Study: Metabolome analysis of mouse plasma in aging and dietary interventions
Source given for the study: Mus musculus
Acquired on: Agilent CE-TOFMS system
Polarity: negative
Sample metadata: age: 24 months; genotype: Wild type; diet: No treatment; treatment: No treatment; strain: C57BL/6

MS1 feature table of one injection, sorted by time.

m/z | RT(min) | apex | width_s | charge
92.163 | 2.75 | 4.4e3 | 10 | -
118.851 | 2.75 | 1.8e3 | 7 | -
60.827 | 2.76 | 2.9e3 | 5 | -
144.996 | 2.76 | 1.5e3 | 35 | -
120.204 | 2.78 | 8.6e3 | 3 | -
58.942 | 2.78 | 5.2e3 | 11 | -
58.678 | 2.78 | 4.3e3 | 5 | -
123.989 | 2.78 | 2.4e3 | 17 | -
118.161 | 2.78 | 2.1e3 | 8 | -
60.185 | 2.79 | 7.1e3 | 12 | -
118.439 | 2.79 | 2.1e3 | 7 | -
118.984 | 2.81 | 1.8e3 | 5 | -
122.087 | 2.81 | 1.5e3 | 9 | -
61.118 | 2.82 | 2.9e3 | 9 | -
61.418 | 2.82 | 2.0e3 | 4 | -
61.784 | 2.82 | 1.6e3 | 6 | -
61.172 | 2.83 | 2.6e3 | 7 | -
61.568 | 2.83 | 1.9e3 | 4 | -
92.482 | 2.83 | 1.7e3 | 9 | -
89.025 | 2.83 | 1.4e3 | 22 | -
119.989 | 2.85 | 7.0e3 | 5 | -
92.191 | 2.85 | 3.8e3 | 11 | -
120.511 | 2.86 | 4.2e3 | 6 | -
194.984 | 2.86 | 1.5e3 | 13 | -
60.374 | 2.87 | 4.9e3 | 9 | -
96.970 | 2.87 | 1.7e3 | 13 | -
60.392 | 2.88 | 5.0e3 | 11 | -
61.930 | 2.88 | 1.5e3 | 11 | -
60.836 | 2.89 | 2.8e3 | 3 | -
120.946 | 2.89 | 2.8e3 | 5 | -
118.934 | 2.89 | 2.1e3 | 15 | -
118.699 | 2.89 | 1.8e3 | 5 | -
61.665 | 2.89 | 1.7e3 | 6 | -
121.143 | 2.91 | 3.1e3 | 6 | -
121.227 | 2.91 | 2.5e3 | 7 | -
118.388 | 2.91 | 2.2e3 | 5 | -
118.743 | 2.91 | 1.8e3 | 7 | -
137.044 | 2.91 | 1.7e3 | 8 | -
120.543 | 2.92 | 4.0e3 | 4 | -
117.972 | 2.92 | 1.6e3 | 7 | -
92.448 | 2.93 | 1.9e3 | 5 | -
122.158 | 2.93 | 1.4e3 | 5 | -
60.714 | 2.95 | 3.2e3 | 5 | -
152.060 | 2.96 | 2.1e3 | 5 | -
118.857 | 2.96 | 1.7e3 | 5 | -
92.163 | 2.97 | 4.2e3 | 3 | -
58.603 | 2.97 | 3.8e3 | 4 | -
60.800 | 2.97 | 3.1e3 | 9 | -
58.808 | 2.98 | 4.4e3 | 7 | -
58.678 | 2.98 | 4.2e3 | 5 | -
124.036 | 2.98 | 2.2e3 | 12 | -
60.582 | 2.99 | 3.7e3 | 7 | -
60.338 | 3.00 | 5.4e3 | 6 | -
60.510 | 3.00 | 4.2e3 | 5 | -
61.090 | 3.00 | 3.4e3 | 31 | -
121.920 | 3.00 | 1.7e3 | 7 | -
683.011 | 3.03 | 1.5e3 | 289 | -
122.047 | 3.05 | 2.7e3 | 9 | -
121.247 | 3.07 | 2.4e3 | 5 | -
123.989 | 3.08 | 2.4e3 | 17 | -
60.121 | 3.09 | 9.2e3 | 7 | -
60.284 | 3.10 | 5.6e3 | 9 | -
62.025 | 3.11 | 2.6e3 | 6 | -
118.249 | 3.11 | 2.2e3 | 3 | -
92.191 | 3.12 | 3.4e3 | 3 | -
106.022 | 3.12 | 1.9e3 | 41 | -
120.212 | 3.14 | 8.3e3 | 7 | -
120.174 | 3.15 | 8.2e3 | 7 | -
134.047 | 3.15 | 2.0e3 | 7 | -
137.044 | 3.15 | 1.9e3 | 5 | -
118.389 | 3.16 | 2.1e3 | 5 | -
118.794 | 3.16 | 1.9e3 | 5 | -
61.770 | 3.17 | 1.6e3 | 7 | -
120.384 | 3.18 | 5.0e3 | 9 | -
60.664 | 3.18 | 3.6e3 | 5 | -
60.546 | 3.19 | 3.9e3 | 7 | -
120.818 | 3.20 | 3.0e3 | 7 | -
118.350 | 3.20 | 2.3e3 | 7 | -
121.420 | 3.20 | 2.1e3 | 6 | -
121.510 | 3.21 | 1.9e3 | 8 | -
59.896 | 3.22 | 8.9e3 | 10 | -
60.401 | 3.24 | 4.9e3 | 11 | -
121.375 | 3.24 | 2.1e3 | 5 | -
118.971 | 3.24 | 2.1e3 | 6 | -
118.882 | 3.24 | 1.8e3 | 5 | -
60.963 | 3.25 | 2.6e3 | 3 | -
91.035 | 3.26 | 1.8e3 | 9 | -
121.869 | 3.26 | 1.6e3 | 4 | -
121.587 | 3.27 | 1.9e3 | 4 | -
92.191 | 3.28 | 3.6e3 | 9 | -
77.024 | 3.28 | 1.5e3 | 7 | -
59.914 | 3.29 | 8.3e3 | 6 | -
58.652 | 3.30 | 4.2e3 | 4 | -
60.094 | 3.31 | 1.1e4 | 9 | -
60.315 | 3.31 | 5.5e3 | 6 | -
61.263 | 3.31 | 2.4e3 | 6 | -
106.025 | 3.32 | 2.0e3 | 4 | -
118.629 | 3.32 | 1.9e3 | 4 | -
62.140 | 3.32 | 1.4e3 | 6 | -
120.498 | 3.34 | 4.4e3 | 4 | -
121.189 | 3.34 | 2.6e3 | 6 | -
58.910 | 3.35 | 4.3e3 | 7 | -
61.555 | 3.35 | 1.8e3 | 5 | -
194.989 | 3.35 | 1.5e3 | 25 | -
60.347 | 3.36 | 5.4e3 | 7 | -
118.287 | 3.36 | 2.3e3 | 9 | -
144.991 | 3.36 | 1.7e3 | 20 | -
134.044 | 3.37 | 2.3e3 | 14 | -
61.601 | 3.37 | 1.7e3 | 4 | -
118.420 | 3.39 | 2.2e3 | 5 | -
89.025 | 3.39 | 1.4e3 | 37 | -
121.304 | 3.41 | 2.3e3 | 5 | -
61.341 | 3.41 | 2.1e3 | 4 | -
89.021 | 3.41 | 1.4e3 | 9 | -
58.942 | 3.42 | 4.9e3 | 5 | -
77.997 | 3.42 | 3.0e3 | 9 | -
120.984 | 3.42 | 2.8e3 | 5 | -
60.918 | 3.42 | 2.7e3 | 8 | -
61.218 | 3.42 | 2.3e3 | 7 | -
61.701 | 3.42 | 1.6e3 | 6 | -
58.879 | 3.44 | 4.3e3 | 3 | -
120.869 | 3.44 | 3.0e3 | 9 | -
123.989 | 3.44 | 2.4e3 | 10 | -
118.010 | 3.44 | 2.1e3 | 7 | -
58.732 | 3.45 | 4.4e3 | 9 | -
92.163 | 3.46 | 4.2e3 | 3 | -
121.215 | 3.46 | 2.5e3 | 4 | -
118.484 | 3.46 | 2.2e3 | 5 | -
61.482 | 3.46 | 1.9e3 | 4 | -
61.843 | 3.46 | 1.6e3 | 8 | -
60.167 | 3.47 | 7.5e3 | 27 | -
61.875 | 3.47 | 1.5e3 | 13 | -
194.984 | 3.49 | 1.6e3 | 8 | -
134.044 | 3.50 | 2.3e3 | 45 | -
58.821 | 3.51 | 4.3e3 | 9 | -
123.994 | 3.51 | 2.3e3 | 19 | -
62.058 | 3.51 | 1.6e3 | 5 | -
92.538 | 3.51 | 1.4e3 | 5 | -
92.191 | 3.52 | 3.9e3 | 10 | -
92.376 | 3.52 | 2.2e3 | 5 | -
61.113 | 3.55 | 3.0e3 | 5 | -
118.870 | 3.55 | 1.7e3 | 9 | -
60.746 | 3.56 | 3.2e3 | 7 | -
61.136 | 3.56 | 2.7e3 | 7 | -
96.974 | 3.56 | 1.4e3 | 5 | -
60.094 | 3.57 | 1.0e4 | 5 | -
60.610 | 3.57 | 3.8e3 | 6 | -
58.705 | 3.58 | 4.4e3 | 15 | -
121.138 | 3.58 | 2.9e3 | 3 | -
61.459 | 3.58 | 2.0e3 | 6 | -
137.044 | 3.59 | 1.8e3 | 16 | -
61.282 | 3.60 | 2.3e3 | 7 | -
152.060 | 3.60 | 2.0e3 | 6 | -
91.036 | 3.60 | 1.8e3 | 22 | -
120.174 | 3.63 | 8.6e3 | 17 | -
60.546 | 3.63 | 4.2e3 | 5 | -
61.090 | 3.63 | 3.6e3 | 33 | -
92.191 | 3.64 | 3.7e3 | 7 | -
96.970 | 3.64 | 1.7e3 | 31 | -
58.874 | 3.65 | 4.3e3 | 9 | -
60.167 | 3.66 | 7.3e3 | 31 | -
60.239 | 3.67 | 6.5e3 | 9 | -
58.799 | 3.67 | 4.5e3 | 9 | -
118.249 | 3.67 | 2.2e3 | 4 | -
58.652 | 3.69 | 4.0e3 | 4 | -
120.805 | 3.69 | 3.1e3 | 10 | -
121.792 | 3.69 | 1.7e3 | 6 | -
119.722 | 3.71 | 1.2e4 | 5 | -
120.275 | 3.71 | 6.1e3 | 6 | -
61.418 | 3.73 | 2.0e3 | 8 | -
62.067 | 3.73 | 1.5e3 | 6 | -
58.643 | 3.74 | 4.0e3 | 6 | -
123.989 | 3.74 | 2.4e3 | 19 | -
118.484 | 3.74 | 2.1e3 | 5 | -
194.984 | 3.74 | 1.5e3 | 13 | -
62.028 | 3.75 | 2.7e3 | 5 | -
60.089 | 3.76 | 1.1e4 | 5 | -
58.919 | 3.76 | 4.1e3 | 5 | -
120.780 | 3.76 | 3.1e3 | 7 | -
122.038 | 3.78 | 2.8e3 | 6 | -
121.317 | 3.78 | 2.2e3 | 7 | -
60.185 | 3.79 | 7.4e3 | 18 | -
120.384 | 3.79 | 5.2e3 | 7 | -
60.496 | 3.80 | 4.2e3 | 6 | -
61.747 | 3.80 | 1.5e3 | 5 | -
60.501 | 3.81 | 4.3e3 | 8 | -
60.791 | 3.81 | 3.0e3 | 7 | -
137.048 | 3.81 | 2.2e3 | 22 | -
59.721 | 3.83 | 1.2e4 | 5 | -
92.493 | 3.83 | 1.7e3 | 12 | -
92.132 | 3.85 | 7.7e3 | 6 | -
60.655 | 3.85 | 3.5e3 | 10 | -
123.994 | 3.85 | 2.2e3 | 10 | -
121.548 | 3.85 | 1.9e3 | 4 | -
61.254 | 3.86 | 2.3e3 | 5 | -
120.703 | 3.87 | 3.5e3 | 6 | -
60.755 | 3.87 | 3.1e3 | 7 | -
120.985 | 3.87 | 2.8e3 | 5 | -
58.696 | 3.88 | 4.4e3 | 3 | -
77.994 | 3.88 | 3.3e3 | 35 | -
